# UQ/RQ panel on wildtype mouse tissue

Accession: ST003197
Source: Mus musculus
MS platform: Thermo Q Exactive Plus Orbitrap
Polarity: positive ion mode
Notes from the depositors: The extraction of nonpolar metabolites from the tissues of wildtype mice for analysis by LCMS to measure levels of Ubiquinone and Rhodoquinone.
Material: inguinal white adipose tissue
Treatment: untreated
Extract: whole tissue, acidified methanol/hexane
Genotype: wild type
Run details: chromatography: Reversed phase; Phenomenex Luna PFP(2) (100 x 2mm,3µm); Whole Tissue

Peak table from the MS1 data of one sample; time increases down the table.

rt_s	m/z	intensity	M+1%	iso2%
411	809.594	2.4e4	-	-
411	659.519	2.0e4	-	-
411	793.585	2.0e4	49	-
411	861.611	2.0e4	-	-
411	967.713	1.7e4	-	-
411	950.692	1.6e4	-	-
412	927.715	4.0e4	-	-
412	953.715	2.6e4	-	-
412	639.415	2.5e4	49	-
412	930.681	2.4e4	-	-
412	927.249	2.2e4	73	-
412	755.556	2.2e4	-	-
412	774.576	2.0e4	-	-
412	835.572	1.9e4	-	-
412	957.709	1.7e4	-	-
412	833.596	1.7e4	-	-
412	747.536	1.7e4	-	-
412	904.654	1.6e4	-	-
412	946.707	1.5e4	-	-
412	653.468	2.3e4	-	-
415	797.553	2.0e4	-	-
415	822.764	3.8e4	-	-
415	864.658	2.5e4	-	-
415	787.588	2.5e4	-	-
415	813.607	2.2e4	-	-
415	795.591	2.0e4	-	-
415	955.720	1.8e4	-	-
415	786.582	1.8e4	-	-
415	815.637	1.7e4	-	-
415	605.418	1.6e4	-	-
415	691.484	1.6e4	-	-
415	810.567	1.6e4	-	-
415	660.497	1.6e4	-	-
416	799.574	3.7e4	-	-
416	903.663	3.0e4	-	-
416	926.688	2.3e4	-	-
416	873.748	2.2e4	-	-
416	914.238	1.9e4	-	-
416	732.557	1.7e4	-	-
416	755.570	1.7e4	-	-
